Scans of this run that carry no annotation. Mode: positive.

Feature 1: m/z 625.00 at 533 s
**above 25% of base peak** 511.2507 327.1566 437.2143 367.1524 361.1358
**5-25%** 512.2547 128.0620 328.1601 283.2629 438.2178 143.0854 199.1126 165.0702 368.1564 155.0857 115.0544 127.0546 509.2361 231.1389 129.0685 351.1799 201.0462 181.1010 279.0944 291.1606 439.2263 408.2361 333.1471
**below 5%** 513.2563 262.2171 259.1331

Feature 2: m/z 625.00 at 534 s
**above 25% of base peak** 511.2512 327.1566 367.1523 437.2143 361.1357
**5-25%** 512.2551 283.2630 128.0620 328.1607 199.1119 438.2179 165.0705 368.1555 143.0855 155.0855 129.0695 115.0545 439.2275 201.0470 231.1380 351.1805 181.1006 279.0935 291.1598 127.0543 509.2380
**below 5%** 513.2577 262.2171 259.1327 166.0767 246.1284 84.9601 402.3578 333.1469 362.1380 250.2173

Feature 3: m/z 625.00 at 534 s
**above 25% of base peak** 511.2512 367.1526 327.1564 437.2136 361.1354
**5-25%** 512.2549 283.2633 128.0620 199.1117 368.1559 328.1601 165.0700 438.2179 155.0856 439.2273 279.0944 143.0855 129.0692 201.0468 181.1006 291.1599 115.0546 127.0546 231.1379
**below 5%** 246.1284 513.2569 262.2166 402.3580 351.1793 166.0771 362.1399 259.1341 597.2876

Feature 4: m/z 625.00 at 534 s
**above 25% of base peak** 511.2513 367.1526 327.1568 437.2130 361.1358
**5-25%** 512.2549 283.2634 128.0621 439.2301 368.1562 199.1122 165.0705 155.0858 438.2181 328.1602 279.0934 201.0464
**below 5%** 246.1284 291.1605 513.2579 181.1007 231.1396 262.2165 129.0700 351.1809 143.0857 115.0549 362.1389 166.0785

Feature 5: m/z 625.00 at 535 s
**above 25% of base peak** 511.2516 367.1527 361.1356 437.2129
**5-25%** 512.2552 327.1572 283.2631 439.2297 368.1559 279.0939 128.0622 199.1127 201.0470 165.0704
**below 5%** 438.2161 262.2170 306.2059 207.0656 291.1600 351.1805 246.1274 513.2571 155.0854 597.2907 328.1609

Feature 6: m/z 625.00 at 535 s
**above 25% of base peak** 511.2516 367.1523
**5-25%** 512.2549 361.1354 437.2124 327.1570 439.2294 368.1567 283.2632 279.0939 128.0630 201.0473 513.2585 306.2052
**below 5%** 597.2901 262.2169 246.1289 291.1613 431.2971 84.9601

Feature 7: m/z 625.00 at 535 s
**above 25% of base peak** 511.2514 367.1529
**5-25%** 512.2550 361.1360 437.2135 439.2305 327.1574 597.2887 368.1567 279.0943 306.2050 201.0468 327.0782 431.2966 262.2169 513.2575
**below 5%** 207.0663 84.9599 250.2169 351.1807

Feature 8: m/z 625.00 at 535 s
**above 25% of base peak** 511.2511 367.1525
**5-25%** 512.2548 361.1359 437.2138 439.2296 597.2892 327.0793 279.0938 201.0469 84.9599 306.2044 431.2975 262.2171 368.1566
**below 5%** 351.1794 327.1565 128.0621 270.3156 513.2571 207.0663 291.1594 250.2172 319.2251 438.2176

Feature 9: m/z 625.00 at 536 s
**above 25% of base peak** 511.2518 367.1531
**5-25%** 512.2554 437.2139 361.1354 597.2880 439.2300 327.0789 201.0469 279.0939 262.2170 84.9600 207.0657 128.0625 513.2590 431.2974 250.2172
**below 5%** 319.2247 210.0858 306.2062 368.1557 509.2376 291.1598 270.3161 342.3159

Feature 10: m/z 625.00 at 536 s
**above 25% of base peak** 511.2515 367.1528 512.2551
**5-25%** 437.2144 597.2884 439.2298 361.1354 279.0949 201.0474 327.0786 207.0660 262.2167 84.9600 128.0623 210.0866 250.2174 598.2916 319.2250
**below 5%** 509.2383 513.2556 357.1517 342.3161 291.1612 270.3158 433.3807 542.4221 327.1566

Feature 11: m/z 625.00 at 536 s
**above 25% of base peak** 511.2518 439.2305
**5-25%** 597.2888 437.2146 512.2554 367.1529 207.0661 361.1365 433.3788 279.0946 201.0471 210.0863 84.9603 262.2170 598.2914 128.0622 327.0789 319.2254 250.2168 542.4208 357.1503 284.2376 438.2192
**below 5%** 440.2351 513.2565 149.0241 291.1635 451.2314

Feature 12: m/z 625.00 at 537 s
**above 25% of base peak** 511.2513 439.2305 437.2147 597.2886
**5-25%** 512.2551 367.1530 433.3792 279.0943 440.2344 210.0863 201.0470 207.0658 598.2921 84.9600 262.2168 542.4216 250.2172 319.2248 441.2263 361.1363 284.2368 438.2188 128.0627 357.1497 149.0237
**below 5%** 513.2587 282.2227 309.1318 451.2330 327.0784

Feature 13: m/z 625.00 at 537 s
**above 25% of base peak** 439.2301 511.2517 597.2887 437.2155
**5-25%** 512.2557 440.2341 210.0868 433.3797 367.1528 279.0943 201.0471 207.0658 598.2933 84.9604 542.4213 441.2291 284.2384 319.2255 262.2170 357.1501 250.2170 438.2193 149.0241
**below 5%** 233.1549 128.0622 309.1313 361.1369 513.2582 293.1782 282.2225 327.1552 451.2315

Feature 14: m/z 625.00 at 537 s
**above 25% of base peak** 439.2301 511.2516
**5-25%** 440.2340 597.2886 437.2147 512.2551 210.0868 542.4203 598.2919 441.2321 279.0929 233.1541
**below 5%** 201.0463 207.0662 284.2380 367.1534 433.3790 84.9597

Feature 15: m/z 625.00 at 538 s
**above 25% of base peak** 439.2301
**5-25%** 511.2516 440.2339 597.2886 437.2157 512.2557 210.0861 233.1535
**below 5%** 327.1542 598.2915 441.2328

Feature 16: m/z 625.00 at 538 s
**above 25% of base peak** 439.2301
**5-25%** 440.2339 511.2514 597.2884 437.2149 327.1563 233.1541 332.3311
**below 5%** 210.0865 441.2350

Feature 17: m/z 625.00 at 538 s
**above 25% of base peak** 439.2306
**5-25%** 440.2339 332.3320 597.2888 327.1567 511.2516
**below 5%** 233.1541 240.2692 91.0546

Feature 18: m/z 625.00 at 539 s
**above 25% of base peak** 439.2301
**5-25%** 440.2338 332.3312 327.1563 597.2882 511.2519 233.1541 240.2686
**below 5%** 91.0544

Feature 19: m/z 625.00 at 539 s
**above 25% of base peak** 439.2297
**5-25%** 440.2335 327.1561 332.3307 597.2874 511.2505 343.2241 233.1539
**below 5%** 91.0545 240.2685 265.1791 128.0617 437.2148

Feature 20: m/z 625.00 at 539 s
**above 25% of base peak** 439.2300
**5-25%** 440.2337 327.1564 597.2878 332.3312 511.2510 343.2242 265.1800 233.1537
**below 5%** 437.2149 128.0619 91.0544

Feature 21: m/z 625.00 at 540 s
**above 25% of base peak** 439.2303
**5-25%** 440.2339 327.1568 597.2885 343.2247 511.2517 265.1795 332.3315 437.2150 128.0622 233.1543
**below 5%** 284.3320

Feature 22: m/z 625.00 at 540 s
**above 25% of base peak** 439.2301
**5-25%** 327.1570 440.2339 597.2883 343.2247 511.2510 437.2154 265.1797 128.0621 383.2043 233.1549
**below 5%** 143.0856 284.3316 328.1601

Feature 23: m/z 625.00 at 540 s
**above 25% of base peak** 439.2298 327.1567
**5-25%** 440.2334 597.2874 437.2145 343.2242 128.0619 511.2505 383.2044 143.0857 328.1600 265.1793 233.1541
**below 5%** 529.2419 271.0789

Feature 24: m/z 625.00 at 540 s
**above 25% of base peak** 439.2298 327.1567
**5-25%** 440.2334 128.0619 437.2145 98.9843 328.1599 597.2881 383.2035 143.0856 511.2508 529.2413 289.1549 343.2234
**below 5%** 233.1539 265.1797 271.0786 319.2242

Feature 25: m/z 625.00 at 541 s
**above 25% of base peak** 439.2299 327.1566
**5-25%** 440.2334 98.9843 289.1544 128.0622 437.2151 328.1602 529.2405 143.0853 383.2036 511.2514 597.2875
**below 5%** 319.2244 80.9739 233.1537 279.0934 129.0689 157.1011

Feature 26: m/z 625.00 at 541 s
**above 25% of base peak** 439.2303 327.1570 98.9846 289.1548
**5-25%** 440.2339 128.0620 328.1608 529.2410 437.2148 143.0854 80.9737 296.2949 511.2521 319.2239
**below 5%** 383.2042 597.2894 233.1551

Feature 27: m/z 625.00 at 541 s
**above 25% of base peak** 439.2304 327.1570 98.9845 289.1544
**5-25%** 440.2339 80.9739 296.2951 128.0618 328.1607 437.2156 529.2411 143.0854 290.1583 319.2247
**below 5%** 511.2513 279.0944 201.0472 597.2882 441.2386 233.1543 357.1477

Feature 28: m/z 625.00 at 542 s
**above 25% of base peak** 439.2299 98.9845 289.1539 327.1566
**5-25%** 440.2339 296.2948 80.9739 437.2145 128.0620 529.2405 328.1604 143.0861 290.1583 319.2239 597.2883
**below 5%** 233.1548 279.0932 511.2514 357.1476 201.0477

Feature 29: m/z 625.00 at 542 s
**above 25% of base peak** 439.2304 98.9845 289.1545 327.1570 296.2953
**5-25%** 440.2339 80.9739 437.2148 529.2419 128.0622 597.2900 328.1614 290.1585 143.0858 201.0470 297.2990 279.0934 319.2251
**below 5%** 357.1476 511.2543 367.1534 84.9604

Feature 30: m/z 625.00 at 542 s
**above 25% of base peak** 439.2299 98.9843 289.1540 296.2952 327.1567
**5-25%** 440.2339 80.9739 437.2145 597.2883 529.2403 367.1522 297.2981 290.1582 128.0626 501.3329 279.0935 201.0470 328.1599
**below 5%** 357.1474 84.9604 357.2610 143.0857 511.2514 319.2239

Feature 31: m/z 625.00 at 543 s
**above 25% of base peak** 439.2300 98.9844 296.2950 289.1541
**5-25%** 440.2337 437.2149 327.1565 367.1528 80.9738 597.2876 529.2411 297.2987 501.3323 279.0937 201.0464 210.0872 361.1353 479.3493 290.1577 357.2608
**below 5%** 84.9601 511.2510 319.2248 262.2174 128.0620 357.1473 438.2190 563.3742

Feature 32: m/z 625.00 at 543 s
**above 25% of base peak** 439.2301 296.2951 98.9843 289.1545 367.1527
**5-25%** 440.2336 437.2149 597.2891 501.3329 297.2985 327.1572 361.1359 80.9738 529.2405 279.0934 201.0466 479.3519 511.2521 84.9600 210.0865 357.2609 343.2238 563.3748
**below 5%** 262.2177 319.2241 598.2938 357.1486 438.2176

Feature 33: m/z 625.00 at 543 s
**above 25% of base peak** 439.2298 296.2949 367.1525 98.9842
**5-25%** 437.2143 440.2334 289.1545 361.1360 597.2881 297.2985 501.3323 201.0471 279.0931 343.2238 511.2509 529.2407 327.1580 80.9738 479.3502 357.2617 368.1558 210.0868 84.9598
**below 5%** 262.2160 319.2260 563.3742 219.1383 441.2356 438.2185 598.2931

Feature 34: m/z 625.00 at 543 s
**above 25% of base peak** 439.2298 367.1524 296.2949
**5-25%** 440.2337 437.2147 361.1355 98.9842 597.2880 289.1541 279.0940 343.2240 201.0468 501.3329 368.1565 511.2516 297.2986 357.2611 219.1382 262.2174
**below 5%** 529.2433 84.9600 319.2249 479.3507 523.2508 327.1561 438.2188

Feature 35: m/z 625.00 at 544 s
**above 25% of base peak** 439.2298 367.1524
**5-25%** 440.2337 296.2946 361.1354 437.2144 98.9844 201.0468 523.2507 368.1559 279.0941 597.2875 343.2242 289.1535 511.2487 357.2611
**below 5%** 219.1378 84.9607 262.2161 319.2247 441.2373 438.2198

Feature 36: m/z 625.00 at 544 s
**above 25% of base peak** 439.2301 367.1530
**5-25%** 361.1357 440.2337 437.2150 523.2514 296.2952 98.9845 201.0464 279.0942 368.1560 343.2238 84.9601 289.1548
**below 5%** 262.2168 529.2408 319.2258 219.1379 357.2622 511.2517 597.2871 383.2035 524.2571 605.3879

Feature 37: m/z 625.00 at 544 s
**above 25% of base peak** 439.2301 367.1521 523.2513 361.1361
**5-25%** 440.2334 437.2150 201.0465 279.0937 368.1569 526.4250 383.2037 529.2421 98.9845 524.2551 84.9598 357.2607 262.2165 319.2245 296.2948 343.2231
**below 5%** 369.1556 511.2519 441.2374 219.1383 605.3823 250.2174 289.1544 399.2002 438.2179 91.0548

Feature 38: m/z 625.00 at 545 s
**above 25% of base peak** 439.2299 367.1525 523.2514 361.1361
**5-25%** 437.2154 440.2330 383.2047 526.4257 524.2552 279.0934 201.0471 529.2411 368.1562 98.9845 401.1947 605.3865 84.9600 319.2253 262.2182 399.1993
**below 5%** 607.3974 357.2609 445.3130 289.1552 128.0617 443.2061 260.1445 369.1550 441.2367 438.2173 157.1014 219.1380 250.2174 357.1479 129.0697

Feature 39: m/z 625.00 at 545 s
**above 25% of base peak** 439.2299 523.2508 367.1522 383.2041
**5-25%** 437.2146 361.1358 440.2340 526.4252 524.2545 401.1936 201.0467 279.0933 529.2413 368.1566 605.3864 324.3268 84.9599 527.4296 98.9844 128.0625 260.1437 607.4024 157.1015 319.2241 441.2404 262.2170 384.2092 399.1995 525.2610 445.3117
**below 5%** 143.0854 250.2171 369.1548 357.2615 91.0541 401.2883

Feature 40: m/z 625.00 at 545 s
**above 25% of base peak** 439.2303 523.2514 367.1527 383.2040
**5-25%** 437.2146 440.2340 524.2557 526.4251 401.1933 361.1357 324.3265 279.0941 201.0467 605.3862 358.2355 529.2419 525.2613 384.2072 84.9598 368.1568 128.0623 157.1008 527.4295 327.1550 319.2245 143.0856
**below 5%** 441.2375 357.2607 607.4033 401.2891 98.9846 271.0787 357.1494 129.0695 262.2174 260.1436

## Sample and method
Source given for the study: cover crops
Run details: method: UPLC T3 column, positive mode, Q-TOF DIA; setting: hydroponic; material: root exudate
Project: CoverCrop RootExudates LCMS/MS DIA
